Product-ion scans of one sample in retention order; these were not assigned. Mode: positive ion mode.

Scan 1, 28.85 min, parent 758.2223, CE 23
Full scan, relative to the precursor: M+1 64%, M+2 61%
107.985 54, 149.044 103, 167.055 90, 221.084 162, 225.043 128, 239.095 199, 281.051 313, 295.105 76, 299.062 1000, 299.082 81, 341.020 67, 355.070 406, 359.003 68, 359.028 399, 390.310 54, 415.036 406, 429.088 588, 503.108 591, 551.510 64, 640.616 58, 711.822 63, 758.225 105

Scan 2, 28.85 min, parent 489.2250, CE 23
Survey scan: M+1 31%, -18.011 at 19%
191.919 61, 283.231 65, 376.326 74, 489.225 1000

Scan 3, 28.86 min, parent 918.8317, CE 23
107.967 1000, 108.095 722, 112.910 934, 126.144 773, 438.138 946, 494.068 918, 554.526 936, 619.821 774

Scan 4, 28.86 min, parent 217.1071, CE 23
52.287 198, 60.471 165, 65.260 197, 65.262 175, 67.260 215, 69.507 174, 73.531 191, 76.427 199, 105.261 174, 111.835 220, 131.695 202, 138.582 233, 147.117 198, 217.107 1000

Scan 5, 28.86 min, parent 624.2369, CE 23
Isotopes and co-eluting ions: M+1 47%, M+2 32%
86.060 845, 122.164 898, 171.106 975, 215.818 982, 218.026 803, 356.929 844, 419.222 1000, 621.186 874

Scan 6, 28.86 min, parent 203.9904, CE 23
90.982 123, 180.026 128, 203.991 1000

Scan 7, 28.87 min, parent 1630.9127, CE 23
169.678 896, 173.691 894, 306.668 997, 333.301 817, 333.941 770, 347.979 950, 362.212 808, 390.164 960, 853.651 882, 918.999 1000

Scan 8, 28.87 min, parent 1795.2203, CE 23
154.090 833, 311.033 792, 912.628 887, 924.637 863, 1020.357 1000, 1093.012 889, 1420.324 995

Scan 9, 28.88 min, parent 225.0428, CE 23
59.015 462, 100.972 429, 121.897 438, 225.043 1000

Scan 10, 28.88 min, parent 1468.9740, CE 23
213.144 748, 253.940 722, 351.066 704, 435.911 1000, 478.736 820, 642.960 701, 745.242 876, 779.081 788

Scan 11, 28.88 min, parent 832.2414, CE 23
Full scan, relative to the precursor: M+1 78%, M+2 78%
99.905 92, 105.131 90, 107.984 101, 202.089 171, 221.085 131, 239.095 150, 281.051 112, 299.061 194, 308.926 84, 355.070 1000, 359.026 137, 429.090 141, 542.461 104, 635.888 101

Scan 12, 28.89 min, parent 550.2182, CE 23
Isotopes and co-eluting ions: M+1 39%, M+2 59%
64.397 1000, 104.285 762, 115.067 846, 183.037 804, 293.899 844

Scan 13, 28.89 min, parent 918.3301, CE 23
275.090 999, 286.725 1000, 293.286 977, 458.000 889

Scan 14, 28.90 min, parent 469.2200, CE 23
98.877 326, 111.119 295, 179.852 302, 202.039 346, 203.086 732, 356.973 295, 388.769 360, 409.496 348, 433.780 306, 469.220 1000

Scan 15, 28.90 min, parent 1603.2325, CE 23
153.653 507, 186.884 495, 199.197 544, 202.066 1000, 202.089 962, 206.451 516, 249.698 532, 297.761 490, 318.165 520, 469.184 591, 549.086 570, 556.464 527, 592.969 526, 1222.368 646

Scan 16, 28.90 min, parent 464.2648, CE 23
50.604 841, 55.399 796, 69.948 797, 116.656 1000, 190.506 963, 242.886 869

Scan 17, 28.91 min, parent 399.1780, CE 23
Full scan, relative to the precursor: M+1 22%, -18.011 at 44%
78.028 22, 150.177 24, 183.897 26, 199.766 24, 202.066 39, 214.187 22, 218.229 23, 343.318 24, 364.086 25, 399.178 1000

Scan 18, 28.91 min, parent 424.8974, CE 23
57.003 882, 128.091 1000, 139.845 987, 305.905 938

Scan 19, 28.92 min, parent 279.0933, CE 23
63.949 163, 71.081 172, 80.948 198, 100.890 197, 112.001 163, 202.901 194, 236.755 177, 276.723 177, 279.094 1000

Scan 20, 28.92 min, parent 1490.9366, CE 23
1141.940 1000, 1259.442 886

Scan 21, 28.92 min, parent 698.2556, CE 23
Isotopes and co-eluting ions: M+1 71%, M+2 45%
90.944 441, 221.084 864, 239.095 913, 282.766 501, 295.103 758, 369.122 1000, 402.319 522, 413.809 471

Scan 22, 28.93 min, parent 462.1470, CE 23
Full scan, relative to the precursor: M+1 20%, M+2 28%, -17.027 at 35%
56.693 823, 73.798 871, 90.344 846, 194.814 796, 197.550 972, 199.346 851, 206.175 1000, 234.649 980

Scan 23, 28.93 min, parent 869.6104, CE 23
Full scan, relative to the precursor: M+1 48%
107.967 216, 178.179 206, 202.089 342, 203.097 183, 243.941 203, 708.541 1000, 745.796 222, 786.429 181, 840.642 198

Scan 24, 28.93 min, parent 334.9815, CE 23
53.053 584, 81.916 544, 168.938 685, 205.023 1000

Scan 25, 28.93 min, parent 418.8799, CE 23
79.987 722, 167.861 708, 168.129 685, 259.009 709, 282.904 1000, 314.744 876, 390.194 829

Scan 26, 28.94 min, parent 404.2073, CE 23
56.996 952, 107.109 721, 111.016 784, 120.041 868, 175.989 881, 380.408 1000

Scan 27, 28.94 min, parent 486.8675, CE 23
65.894 886, 86.895 849, 224.022 934, 226.028 897, 240.787 942, 390.838 1000, 408.174 992

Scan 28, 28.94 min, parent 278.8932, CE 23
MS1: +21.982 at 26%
74.017 876, 112.925 860, 116.096 934, 146.045 969, 158.833 882, 178.065 977, 180.127 1000, 180.165 908

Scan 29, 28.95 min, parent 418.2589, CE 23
63.481 889, 79.914 850, 87.696 854, 103.477 1000, 108.331 996, 167.729 880, 197.049 821, 321.402 912, 347.247 938

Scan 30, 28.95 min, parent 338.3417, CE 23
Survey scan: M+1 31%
67.088 421, 93.899 439, 117.873 477, 274.877 448, 338.341 1000

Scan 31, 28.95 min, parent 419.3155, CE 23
110.846 744, 111.941 714, 127.166 720, 194.978 728, 211.947 820, 306.890 741, 350.893 1000

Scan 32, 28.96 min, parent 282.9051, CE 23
70.550 964, 98.512 836, 105.970 825, 115.252 881, 134.332 1000, 137.760 930, 144.646 845, 172.907 836, 199.585 830

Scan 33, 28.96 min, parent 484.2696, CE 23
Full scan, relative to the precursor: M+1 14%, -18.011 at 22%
59.940 962, 83.062 924, 126.897 938, 128.840 945, 204.165 955, 252.310 921, 263.298 876, 384.067 1000

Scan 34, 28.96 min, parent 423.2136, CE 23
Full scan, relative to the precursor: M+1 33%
54.075 127, 167.979 137, 219.957 121, 323.768 115, 344.947 130, 423.214 1000

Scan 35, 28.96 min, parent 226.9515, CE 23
52.562 701, 52.892 738, 71.053 839, 72.514 874, 88.458 767, 106.211 1000, 123.484 812, 135.322 771, 146.439 816

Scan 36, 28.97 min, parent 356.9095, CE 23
115.911 989, 180.016 827, 287.006 1000

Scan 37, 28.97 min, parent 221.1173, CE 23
90.977 503, 180.790 80, 221.117 1000

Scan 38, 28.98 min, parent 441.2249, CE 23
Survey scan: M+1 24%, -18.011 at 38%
57.990 43, 133.060 44, 160.139 43, 285.196 47, 318.742 49, 352.688 47, 441.225 1000

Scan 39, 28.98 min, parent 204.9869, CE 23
50.923 76, 52.009 76, 60.939 77, 74.007 83, 88.978 140, 152.938 105, 199.214 76, 204.987 1000

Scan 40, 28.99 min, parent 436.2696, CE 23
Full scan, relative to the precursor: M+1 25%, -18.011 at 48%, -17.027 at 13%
118.952 973, 167.213 772, 189.125 808, 274.928 886, 285.715 1000, 433.883 896

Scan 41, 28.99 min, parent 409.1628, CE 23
234.193 252, 251.738 291, 267.211 272, 409.162 1000

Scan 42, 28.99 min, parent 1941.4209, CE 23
175.710 669, 188.162 722, 218.966 816, 243.478 736, 299.145 757, 768.819 853, 992.423 896, 1408.607 1000

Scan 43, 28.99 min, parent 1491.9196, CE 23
201.167 704, 476.275 752, 700.503 774, 758.356 689, 889.754 830, 1462.097 1000

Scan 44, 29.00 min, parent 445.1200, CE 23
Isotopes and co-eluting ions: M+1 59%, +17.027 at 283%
116.017 587, 166.820 625, 359.028 1000

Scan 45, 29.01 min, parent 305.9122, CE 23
82.026 892, 115.986 927, 126.119 882, 136.160 950, 174.878 981, 189.801 1000

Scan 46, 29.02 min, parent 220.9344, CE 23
50.894 198, 90.977 1000, 98.921 178

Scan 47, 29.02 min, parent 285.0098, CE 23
52.913 898, 59.241 929, 68.470 907, 102.785 979, 103.388 981, 123.215 900, 141.488 812, 218.504 1000

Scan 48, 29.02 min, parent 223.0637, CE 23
80.032 127, 88.978 143, 100.103 146, 159.944 146, 223.064 1000

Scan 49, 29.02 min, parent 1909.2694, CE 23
186.538 581, 189.985 553, 327.674 588, 365.252 571, 724.735 623, 1170.195 666, 1386.160 1000, 1496.621 615, 1794.532 617

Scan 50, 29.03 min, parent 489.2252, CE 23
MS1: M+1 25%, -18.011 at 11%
74.932 64, 297.705 60, 341.074 71, 369.996 68, 489.225 1000

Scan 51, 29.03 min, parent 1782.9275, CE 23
239.366 809, 389.230 832, 452.621 949, 600.786 780, 645.560 924, 665.057 925, 825.030 945, 1112.860 946, 1671.161 1000

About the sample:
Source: Homo sapiens
Mass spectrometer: Thermo Orbitrap Exploris 240
Preparation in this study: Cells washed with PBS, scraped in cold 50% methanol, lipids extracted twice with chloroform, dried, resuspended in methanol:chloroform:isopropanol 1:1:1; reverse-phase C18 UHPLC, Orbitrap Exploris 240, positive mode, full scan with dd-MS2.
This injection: treatment: HCMV infection (TB40/E-GFP); material: cultured fibroblast cells; time: 72 hours post infection; strain: HFF-hTERT fibroblasts; sample source: Primary human fibroblast cells (HFF)
Data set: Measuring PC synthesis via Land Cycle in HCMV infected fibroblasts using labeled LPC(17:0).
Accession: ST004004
